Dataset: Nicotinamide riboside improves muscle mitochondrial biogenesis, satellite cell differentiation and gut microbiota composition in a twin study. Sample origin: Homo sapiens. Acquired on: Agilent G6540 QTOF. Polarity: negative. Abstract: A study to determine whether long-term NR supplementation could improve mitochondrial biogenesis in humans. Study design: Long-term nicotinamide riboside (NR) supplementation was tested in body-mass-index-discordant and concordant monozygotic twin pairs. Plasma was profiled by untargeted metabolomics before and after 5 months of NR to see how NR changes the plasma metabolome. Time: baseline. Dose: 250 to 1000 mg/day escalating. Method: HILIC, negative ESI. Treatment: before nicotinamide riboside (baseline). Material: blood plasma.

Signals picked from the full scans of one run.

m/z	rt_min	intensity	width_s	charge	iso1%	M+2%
113.989	11.07	9.0e2	34	-	-	-
794.993	11.07	8.8e2	7	-	-	-
446.990	11.08	1.3e3	7	-	-	-
498.998	11.08	1.2e3	29	-	-	-
640.999	11.08	1.1e3	18	-	-	-
533.001	11.08	1.0e3	6	-	-	-
556.998	11.08	1.0e3	22	-	-	-
681.006	11.08	9.6e2	9	-	-	-
732.997	11.08	9.4e2	13	-	-	-
701.001	11.09	1.2e3	7	-	-	-
500.996	11.09	1.1e3	20	-	-	-
262.996	11.09	1.1e3	6	-	-	-
274.994	11.09	1.0e3	23	-	-	-
915.005	11.09	8.6e2	8	-	-	-
763.009	11.09	8.5e2	8	-	-	-
727.003	11.10	1.3e3	14	-	-	-
582.998	11.10	1.2e3	34	-	-	-
675.006	11.10	1.1e3	7	1	38	-
771.006	11.10	1.0e3	19	-	-	-
667.001	11.10	1.0e3	21	-	-	-
819.002	11.10	9.6e2	31	-	-	-
228.991	11.10	9.3e2	15	-	-	-
735.007	11.10	9.3e2	23	-	-	-
689.004	11.10	9.1e2	19	-	-	-
761.001	11.10	8.0e2	24	-	-	-
578.994	11.11	1.2e3	6	-	-	-
438.998	11.11	1.2e3	37	-	-	-
611.000	11.11	1.2e3	41	-	-	-
483.000	11.11	1.1e3	5	-	-	-
551.003	11.11	1.1e3	7	-	-	-
549.003	11.11	1.1e3	4	-	-	-
426.993	11.11	1.1e3	9	-	-	-
811.012	11.11	1.0e3	6	-	-	-
192.990	11.11	9.8e2	84	-	-	-
767.002	11.11	9.2e2	32	-	-	-
865.015	11.11	8.5e2	7	-	-	-
913.006	11.11	8.1e2	9	-	-	-
836.999	11.11	7.9e2	15	-	-	-
334.990	11.12	1.3e3	7	-	-	-
580.999	11.12	1.2e3	27	-	-	-
679.002	11.12	1.2e3	29	-	-	-
348.993	11.12	1.2e3	17	-	-	-
765.004	11.12	1.1e3	58	-	-	-
709.001	11.12	1.1e3	26	-	-	-
781.006	11.12	9.5e2	26	-	-	-
298.997	11.12	9.1e2	11	-	-	-
671.004	11.12	8.8e2	12	-	-	-
576.995	11.12	8.6e2	14	-	-	-
753.001	11.13	1.1e3	10	-	-	-
859.003	11.13	1.1e3	20	-	-	-
364.993	11.13	9.8e2	16	-	-	-
717.003	11.13	9.7e2	29	-	-	-
757.008	11.13	9.6e2	2	-	-	-
371.000	11.13	8.7e2	8	-	-	-
663.006	11.13	8.4e2	8	-	-	-
774.998	11.13	8.1e2	12	-	-	-
663.001	11.14	1.2e3	16	-	-	-
468.993	11.14	1.2e3	9	-	-	-
513.000	11.14	1.2e3	18	-	-	-
747.001	11.14	1.2e3	35	-	-	-
574.999	11.14	1.1e3	38	-	-	-
815.003	11.14	9.2e2	9	-	-	-
685.002	11.14	8.9e2	26	-	-	-
494.997	11.15	1.2e3	15	-	-	-
322.993	11.15	1.2e3	12	-	-	-
414.996	11.15	1.1e3	8	-	-	-
278.992	11.15	1.1e3	4	-	-	-
364.999	11.15	9.5e2	6	-	-	-
875.007	11.15	8.2e2	29	-	-	-
702.994	11.16	1.0e3	4	-	-	-
304.998	11.16	9.1e2	6	-	-	-
755.004	11.17	1.3e3	78	-	-	-
410.994	11.17	1.3e3	30	-	-	-
548.997	11.17	1.2e3	15	-	-	-
444.988	11.17	1.2e3	6	-	-	-
608.998	11.17	1.1e3	20	-	-	-
721.003	11.17	1.1e3	19	-	-	-
749.003	11.17	1.1e3	38	-	-	-
352.992	11.17	1.1e3	11	-	-	-
242.989	11.17	9.6e2	29	-	-	-
1003.013	11.17	8.3e2	24	-	-	-
532.997	11.18	1.2e3	23	-	-	-
380.994	11.18	1.1e3	13	-	-	-
320.994	11.18	1.0e3	13	-	-	-
568.994	11.19	1.2e3	6	-	-	-
684.994	11.19	1.1e3	6	-	-	-
404.998	11.19	1.1e3	22	-	-	-
254.991	11.19	1.1e3	10	-	-	-
259.000	11.19	1.1e3	24	-	-	-
620.997	11.19	1.0e3	13	-	-	-
778.999	11.19	9.8e2	7	-	-	-
795.005	11.19	9.4e2	35	-	-	-
813.003	11.19	9.2e2	19	-	-	-
398.996	11.20	1.2e3	25	-	-	-
779.006	11.20	1.0e3	24	-	-	-
917.002	11.20	9.8e2	5	-	-	-
927.007	11.20	8.7e2	29	-	-	-
212.997	11.20	8.5e2	6	-	-	-
863.010	11.20	8.1e2	7	-	-	-
291.001	11.20	8.1e2	5	-	-	-
701.007	11.21	1.2e3	6	-	-	-
570.996	11.21	1.1e3	26	-	-	-
725.004	11.21	1.1e3	32	-	-	-
785.005	11.21	1.0e3	24	-	-	-
513.004	11.21	9.4e2	4	-	-	-
861.008	11.21	8.6e2	24	-	-	-
1017.010	11.21	8.3e2	24	-	-	-
931.011	11.21	8.3e2	15	-	-	-
562.993	11.22	1.2e3	7	-	-	-
626.995	11.22	1.0e3	6	-	-	-
310.994	11.22	9.7e2	18	-	-	-
278.988	11.22	9.4e2	9	-	-	-
644.990	11.22	8.9e2	3	-	-	-
941.005	11.22	8.5e2	29	-	-	-
657.002	11.23	1.2e3	79	-	-	-
761.006	11.23	1.2e3	23	1	39	-
412.995	11.25	1.3e3	20	-	-	-
424.993	11.25	1.2e3	48	-	-	-
274.994	11.25	1.2e3	7	-	-	-
592.997	11.25	1.2e3	33	-	-	-
524.990	11.25	1.1e3	8	-	-	-
704.996	11.25	1.1e3	20	-	-	-
847.008	11.25	9.4e2	30	-	-	-
465.000	11.26	1.2e3	18	-	-	-
594.997	11.26	1.2e3	35	-	-	-
697.000	11.27	1.2e3	26	-	-	-
436.993	11.27	1.2e3	5	-	-	-
500.994	11.27	1.2e3	14	-	-	-
524.997	11.27	1.2e3	28	-	-	-
492.996	11.27	1.2e3	30	-	-	-
511.001	11.27	1.1e3	20	-	-	-
791.006	11.27	1.0e3	9	-	-	-
743.003	11.27	1.0e3	44	-	-	-
871.000	11.27	9.5e2	16	-	-	-
919.008	11.27	9.5e2	19	-	-	-
856.999	11.27	9.2e2	13	-	-	-
296.994	11.27	8.7e2	4	-	-	-
925.005	11.27	8.6e2	22	-	-	-
943.003	11.27	8.3e2	14	-	-	-
514.998	11.28	1.3e3	30	-	-	-
380.999	11.28	1.2e3	6	-	-	-
298.996	11.28	1.2e3	34	-	-	-
740.995	11.28	1.0e3	9	-	-	-
899.003	11.28	8.8e2	48	-	-	-
837.010	11.28	8.8e2	6	-	-	-
867.009	11.28	8.6e2	34	1	58	-
824.997	11.28	8.0e2	7	-	-	-
879.006	11.29	1.1e3	34	-	-	-
715.002	11.29	1.1e3	57	-	-	-
797.005	11.29	1.0e3	21	-	-	-
240.990	11.29	9.9e2	29	-	-	-
833.015	11.29	8.4e2	6	-	-	-
873.004	11.29	8.4e2	65	-	-	-
939.000	11.29	8.2e2	9	-	-	-
677.000	11.30	1.2e3	62	-	-	-
688.996	11.30	1.1e3	10	-	-	-
654.995	11.30	1.0e3	5	-	-	-
989.008	11.30	8.3e2	35	-	-	-
644.998	11.31	1.3e3	18	-	-	-
666.998	11.31	1.2e3	50	-	-	-
653.000	11.31	1.2e3	56	-	-	-
454.998	11.31	1.2e3	22	-	-	-
664.998	11.31	1.0e3	18	-	-	-
799.002	11.31	8.9e2	21	-	-	-
817.007	11.31	8.8e2	20	-	-	-
615.000	11.32	1.2e3	24	-	-	-
695.001	11.32	1.1e3	21	-	-	-
731.001	11.32	1.1e3	45	-	-	-
683.003	11.32	1.1e3	40	-	-	-
312.991	11.32	1.0e3	24	-	-	-
973.011	11.32	9.2e2	41	-	-	-
851.002	11.32	9.0e2	30	-	-	-
959.008	11.32	8.4e2	37	-	-	-
917.002	11.32	8.3e2	32	-	-	-
675.000	11.33	1.3e3	46	-	-	-
307.000	11.33	1.3e3	7	-	-	-
538.996	11.33	1.2e3	50	-	-	-
486.992	11.33	1.2e3	7	-	-	-
680.998	11.33	1.1e3	23	-	-	-
711.002	11.33	1.1e3	39	-	-	-
378.993	11.33	1.0e3	8	-	-	-
789.001	11.33	9.4e2	17	-	-	-
298.993	11.33	9.2e2	7	-	-	-
286.989	11.33	8.7e2	5	-	-	-
716.995	11.34	9.8e2	19	-	-	-
863.002	11.34	9.0e2	23	-	-	-
897.001	11.34	8.8e2	38	-	-	-
865.010	11.34	7.9e2	10	-	-	-
687.002	11.35	1.3e3	40	-	-	-
352.997	11.35	1.1e3	9	-	-	-
638.998	11.35	1.1e3	27	-	-	-
364.995	11.35	1.1e3	21	-	-	-
206.987	11.35	9.4e2	6	-	-	-
839.006	11.35	9.0e2	32	-	-	-
280.985	11.35	8.4e2	10	-	-	-
354.988	11.36	1.2e3	6	-	-	-
525.003	11.36	1.2e3	4	-	-	-
489.001	11.36	1.2e3	6	-	-	-
771.003	11.36	1.1e3	34	-	-	-
877.009	11.36	8.1e2	17	-	-	-
